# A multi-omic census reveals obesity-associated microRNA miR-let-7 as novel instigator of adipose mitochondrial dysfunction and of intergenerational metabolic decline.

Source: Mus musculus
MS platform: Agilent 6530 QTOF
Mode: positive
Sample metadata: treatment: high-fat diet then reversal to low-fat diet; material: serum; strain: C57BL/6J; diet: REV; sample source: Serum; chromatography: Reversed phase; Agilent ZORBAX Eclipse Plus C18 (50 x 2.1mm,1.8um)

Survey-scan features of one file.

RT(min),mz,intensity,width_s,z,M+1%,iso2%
4.00,993.903,1.3e3,2,-,-,-
4.00,187.084,7.8e2,3,-,-,-
4.00,61.040,7.4e2,4,-,-,-
4.00,129.055,2.6e3,2,-,-,-
4.00,413.141,2.5e3,2,-,-,-
4.00,316.198,1.5e3,2,-,-,-
4.01,585.794,3.8e3,2,-,-,-
4.01,298.183,9.1e2,1,-,-,-
4.01,307.130,9.6e2,3,-,-,-
4.02,313.067,1.7e3,2,-,-,-
4.02,463.107,4.3e3,1,-,-,-
4.02,740.356,4.0e3,2,2,82,-
4.02,841.327,2.7e3,1,-,-,-
4.02,305.023,2.7e3,1,-,-,-
4.02,651.227,2.1e3,2,-,-,-
4.02,637.236,1.6e3,2,-,-,-
4.02,786.162,1.5e3,4,-,-,-
4.02,461.244,1.5e3,3,-,-,-
4.02,511.131,1.5e3,1,-,-,-
4.02,1006.904,1.0e3,2,-,-,-
4.02,77.039,1.0e3,2,-,-,-
4.02,505.112,1.0e3,1,-,-,-
4.03,493.911,2.2e3,2,3,106,-
4.03,118.149,7.3e2,2,-,-,-
4.03,1012.939,1.3e3,2,2,130,-
4.03,655.282,1.2e3,2,-,-,-
4.03,428.247,8.3e2,2,-,-,-
4.04,925.382,2.0e3,2,-,-,-
4.04,936.873,1.1e3,3,1,74,-
4.05,449.964,4.0e3,2,-,-,-
4.05,917.892,3.7e3,2,2,101,-
4.05,276.179,2.8e3,1,-,-,-
4.05,450.472,1.1e3,2,-,-,-
4.05,284.134,1.1e3,1,-,-,-
4.05,923.881,8.7e2,1,1,81,-
4.05,574.297,8.7e2,2,-,-,-
4.05,616.256,7.9e2,2,-,-,-
4.05,676.338,7.7e2,2,-,-,-
4.05,456.203,2.3e3,3,-,-,-
4.05,459.702,2.2e3,2,-,-,-
4.05,661.323,1.6e3,2,1,39,-
4.05,459.952,1.5e3,2,-,-,-
4.05,593.614,1.0e3,1,-,-,-
4.05,463.200,8.7e2,3,-,-,-
4.05,370.960,7.9e2,2,-,-,-
4.05,573.315,6.9e2,2,-,-,-
4.06,606.945,4.3e3,2,3,105,-
4.06,612.266,3.0e3,2,3,99,-
4.06,455.952,2.8e3,3,2,49,-
4.06,195.075,1.7e3,1,-,-,-
4.06,920.898,1.6e3,3,-,-,-
4.06,617.253,1.5e3,3,-,-,-
4.06,844.312,1.3e3,2,-,-,-
4.06,281.116,1.2e3,2,-,-,-
4.06,937.379,1.1e3,3,-,-,-
4.06,349.149,1.5e3,2,-,-,-
4.07,230.059,1.9e3,2,-,-,-
4.07,243.081,1.6e3,3,-,-,-
4.07,445.251,1.3e3,3,-,-,-
4.07,922.383,1.2e3,3,-,-,-
4.07,847.367,1.0e3,2,-,-,-
4.07,141.054,7.8e2,3,-,-,-
4.07,140.067,1.6e3,2,-,-,-
4.07,202.066,1.6e3,2,-,-,-
4.07,859.886,9.5e2,2,-,-,-
4.07,231.169,8.1e2,3,-,-,-
4.08,190.106,2.2e3,1,-,-,-
4.08,255.040,8.1e2,2,-,-,-
4.08,341.043,3.6e3,2,-,-,-
4.08,416.214,2.3e3,2,-,-,-
4.08,385.216,2.1e3,2,-,-,-
4.08,115.085,9.4e2,2,-,-,-
4.09,687.413,3.5e3,2,1,30,-
4.09,421.170,2.5e3,2,-,-,-
4.09,363.023,1.8e3,2,-,-,-
4.09,125.095,1.1e3,3,-,-,-
4.09,927.269,1.0e3,2,1,67,-
4.09,641.280,1.0e3,2,-,-,-
4.09,991.370,9.8e2,2,2,135,-
4.09,915.779,8.7e2,3,-,-,-
4.10,566.903,3.9e3,1,-,-,-
4.10,611.190,3.7e3,2,3,94,-
4.10,143.106,3.1e3,2,-,-,-
4.10,601.205,2.0e3,2,3,69,-
4.10,605.866,1.8e3,3,3,85,-
4.10,567.237,1.8e3,2,-,-,-
4.10,183.098,1.6e3,3,-,-,-
4.10,911.808,1.5e3,2,-,-,-
4.10,460.273,1.0e3,2,-,-,-
4.10,362.177,1.0e3,2,-,-,-
4.10,919.290,9.3e2,2,-,-,-
4.10,147.076,8.5e2,4,-,-,-
4.10,919.780,7.3e2,2,2,79,-
4.10,916.282,3.5e3,2,2,85,-
4.10,908.301,2.2e3,3,2,105,-
4.10,360.224,1.3e3,4,-,-,-
4.11,533.176,4.0e3,2,1,15,-
4.11,853.799,1.1e3,2,2,111,-
4.11,372.184,7.8e2,3,-,-,-
4.11,927.777,7.2e2,3,-,-,-
4.11,61.039,7.1e2,8,-,-,-
4.11,512.246,3.5e3,2,-,-,-
4.11,161.062,1.2e3,2,-,-,-
4.11,365.176,1.0e3,4,-,-,-
4.12,539.183,4.0e3,2,-,-,-
4.12,952.484,2.8e3,2,1,58,-
4.12,161.068,1.5e3,3,-,-,-
4.12,451.210,1.3e3,2,-,-,-
4.12,318.643,7.8e2,1,-,-,-
4.12,248.114,7.6e2,2,-,-,-
4.12,81.521,2.7e3,10,-,-,-
4.12,133.087,2.1e3,3,-,-,-
4.12,89.060,1.5e3,2,-,-,-
4.12,90.508,1.2e3,11,-,-,-
4.12,151.035,9.9e2,6,-,-,-
4.12,111.044,9.2e2,3,-,-,-
4.12,195.124,9.1e2,10,-,-,-
4.12,395.215,7.7e2,2,-,-,-
4.13,666.306,2.1e3,2,1,36,-
4.13,177.112,1.0e3,4,-,-,-
4.13,129.055,1.0e3,3,-,-,-
4.13,738.775,8.6e2,2,-,-,-
4.13,154.972,7.9e2,2,-,-,-
4.13,166.084,7.1e2,3,-,-,-
4.13,196.098,3.6e3,2,-,-,-
4.13,150.091,1.0e3,2,-,-,-
4.14,273.094,2.4e3,2,-,-,-
4.14,420.235,2.2e3,2,-,-,-
4.14,303.107,2.2e3,2,-,-,-
4.14,178.121,1.2e3,10,-,-,-
4.14,136.065,1.2e3,1,-,-,-
4.14,100.157,1.1e3,2,-,-,-
4.14,333.118,9.8e2,2,-,-,-
4.14,115.083,8.0e2,4,-,-,-
4.14,338.140,7.6e2,2,-,-,-
4.14,159.968,7.4e2,3,-,-,-
4.15,190.051,2.7e3,2,-,-,-
4.15,514.284,1.4e3,3,-,-,-
4.15,509.202,2.3e3,2,1,26,-
4.15,186.113,1.8e3,2,-,-,-
4.15,357.095,1.4e3,3,-,-,-
4.15,223.989,1.3e3,12,-,-,-
4.15,172.098,9.8e2,2,-,-,-
4.15,195.995,8.9e2,11,-,-,-
4.16,337.113,1.7e3,1,-,-,-
4.16,226.107,9.2e2,3,-,-,-
4.16,279.140,7.2e2,4,-,-,-
4.16,168.058,7.1e2,2,-,-,-
4.16,284.172,4.1e3,2,-,-,-
4.16,267.144,3.3e3,2,-,-,-
4.16,101.078,2.0e3,11,-,-,-
4.16,103.040,1.7e3,2,-,-,-
4.16,408.727,1.1e3,2,-,-,-
4.16,263.140,1.0e3,6,-,-,-
4.16,142.960,8.8e2,9,-,-,-
4.17,179.991,1.6e3,8,-,-,-
4.17,122.964,1.4e3,11,-,-,-
4.17,390.185,9.8e2,2,-,-,-
4.17,943.993,8.5e2,13,-,-,-
4.17,466.075,7.5e2,2,-,-,-
4.17,140.069,2.2e3,4,-,-,-
4.17,559.301,1.7e3,3,-,-,-
4.17,465.192,1.7e3,3,-,-,-
4.17,132.100,1.6e3,28,-,-,-
4.17,460.240,1.5e3,1,-,-,-
4.17,559.095,1.3e3,3,-,-,-
4.17,466.242,1.2e3,2,-,-,-
4.17,698.867,9.1e2,2,-,-,-
4.17,240.146,8.7e2,2,-,-,-
4.17,206.152,8.3e2,5,-,-,-
4.17,559.700,8.2e2,2,-,-,-
4.17,147.073,6.9e2,6,-,-,-
4.18,158.963,2.0e3,9,-,-,-
4.18,559.490,1.4e3,2,-,-,-
4.18,127.040,1.3e3,3,-,-,-
4.18,217.106,9.8e2,6,-,-,-
4.18,209.139,3.8e3,2,-,-,-
4.18,158.083,3.6e3,2,-,-,-
4.18,434.201,2.7e3,2,-,-,-
4.18,229.105,2.2e3,2,-,-,-
4.18,412.218,2.1e3,2,1,22,-
4.18,226.165,1.9e3,2,-,-,-
4.18,559.288,1.8e3,4,-,-,-
4.18,466.412,1.1e3,2,-,-,-
4.18,511.153,1.1e3,2,-,-,-
4.18,98.984,9.0e2,9,-,-,-
4.19,583.212,4.1e3,2,-,-,-
4.19,113.060,1.8e3,3,-,-,-
4.19,225.112,1.2e3,4,-,-,-
4.19,154.968,1.1e3,5,-,-,-
4.19,136.052,1.1e3,3,-,-,-
4.19,172.957,1.0e3,7,-,-,-
4.19,217.103,7.5e2,2,-,-,-
4.19,166.088,1.3e3,4,-,-,-
4.19,120.077,6.9e2,3,-,-,-
4.20,276.128,2.2e3,2,-,-,-
4.20,333.117,2.2e3,2,-,-,-
4.20,328.160,1.7e3,1,-,-,-
4.20,225.109,1.3e3,4,-,-,-
4.20,404.238,9.7e2,3,-,-,-
